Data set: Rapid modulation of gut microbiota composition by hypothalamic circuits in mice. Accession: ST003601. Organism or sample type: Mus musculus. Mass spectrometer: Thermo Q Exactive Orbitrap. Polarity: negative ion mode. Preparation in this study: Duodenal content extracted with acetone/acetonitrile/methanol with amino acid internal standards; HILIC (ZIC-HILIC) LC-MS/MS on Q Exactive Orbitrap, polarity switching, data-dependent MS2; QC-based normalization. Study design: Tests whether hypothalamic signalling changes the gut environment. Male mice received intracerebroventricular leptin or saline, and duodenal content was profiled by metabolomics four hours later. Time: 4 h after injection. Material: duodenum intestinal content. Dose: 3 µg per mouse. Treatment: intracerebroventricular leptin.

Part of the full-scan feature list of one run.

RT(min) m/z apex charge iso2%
30.72 188.8890 1.9e4 - -
30.72 117.9299 1.9e4 - -
30.77 177.0425 2.6e4 - -
30.77 90.0103 2.5e4 - -
30.77 148.0527 2.1e4 - -
30.83 255.0096 2.8e4 - -
30.83 90.9874 2.6e4 - -
30.83 280.8541 2.6e4 - -
30.88 140.0365 8.4e4 - -
30.88 101.9822 2.4e4 - -
30.88 193.0875 2.2e4 - -
30.93 91.0271 1.6e5 - -
30.93 183.0005 1.4e5 - -
30.93 137.0003 5.5e4 - -
30.93 297.9849 3.5e4 - -
30.93 258.8187 2.1e4 - -
30.99 154.8818 4.1e4 - -
30.99 171.8327 3.0e4 - -
30.99 120.9291 2.7e4 - -
30.99 193.8552 2.5e4 - -
30.99 182.9578 2.1e4 - -
30.99 173.0136 1.7e4 - -
30.99 162.9135 1.7e4 - -
31.04 83.0255 4.6e5 - -
31.04 182.9241 7.7e4 - -
31.04 112.9827 6.3e4 - -
31.04 216.8769 4.7e4 - -
31.04 119.9500 4.2e4 - -
31.04 194.0832 4.0e4 - -
31.04 186.0425 3.1e4 - -
31.04 154.9198 2.6e4 - -
31.04 74.9403 2.5e4 - -
31.04 207.8377 2.5e4 - -
31.04 183.0119 2.2e4 - -
31.04 139.9173 2.2e4 - -
31.04 187.0623 2.2e4 - -
31.04 172.9587 2.1e4 - -
31.04 181.0262 2.1e4 - -
31.04 155.9951 1.9e4 - -
31.10 183.0576 5.4e4 - -
31.10 150.0020 4.3e4 - -
31.10 514.2831 3.5e4 - -
31.10 127.0526 2.5e4 - -
31.10 159.9731 2.5e4 - -
31.10 247.9887 2.4e4 - -
31.10 87.0035 2.3e4 - -
31.10 132.9475 2.3e4 - -
31.10 201.9978 2.2e4 - -
31.15 173.0829 3.5e4 - -
31.15 102.0206 3.5e4 - -
31.15 92.0351 3.2e4 - -
31.15 115.0413 2.7e4 - -
31.15 137.0116 2.5e4 - -
31.15 145.0162 2.4e4 - -
31.20 213.0002 2.5e4 - -
31.26 137.0004 5.8e4 - -
31.26 766.5434 2.7e4 - -
31.26 160.0163 2.2e4 - -
31.31 229.0063 2.3e5 - -
31.31 375.2754 3.3e4 - -
31.36 140.9770 3.5e4 - -
31.36 99.9268 3.0e4 - -
31.36 253.8347 2.7e4 - -
31.36 119.0362 1.9e4 - -
31.42 229.0164 3.6e4 - -
31.42 112.9551 3.1e4 - -
31.42 128.8793 3.0e4 - -
31.42 201.9841 2.4e4 - -
31.47 124.9852 5.5e5 - -
31.47 164.0113 3.6e4 - -
31.47 91.0197 3.4e4 - -
31.53 82.9723 4.0e5 - -
31.53 140.0112 7.0e4 - -
31.53 178.8439 2.6e4 - -
31.53 193.0876 2.5e4 - -
31.58 91.0273 1.6e5 - -
31.58 61.9865 8.6e4 - -
31.58 146.9610 6.0e4 - -
31.58 177.0425 2.7e4 - -
31.58 99.0095 2.4e4 - -
31.58 179.0218 2.3e4 - -
31.58 61.9906 2.3e4 - -
31.63 66.0097 4.6e5 - -
31.63 123.9356 2.6e4 - -
31.63 180.9740 2.2e4 - -
31.63 141.0318 2.2e4 - -
31.63 113.0190 2.1e4 - -
31.63 124.0085 2.1e4 - -
31.63 115.0413 2.0e4 - -
31.63 183.0145 1.7e4 - -
31.69 183.0052 1.5e5 - -
31.69 229.0131 5.3e4 - -
31.69 228.9001 3.6e4 - -
31.69 424.1775 3.3e4 - -
31.69 229.9375 2.6e4 - -
31.69 189.0780 2.6e4 - -
31.69 236.0053 2.5e4 - -
31.69 186.8649 2.4e4 - -
31.69 143.0362 2.3e4 - -
31.69 255.0097 2.0e4 - -
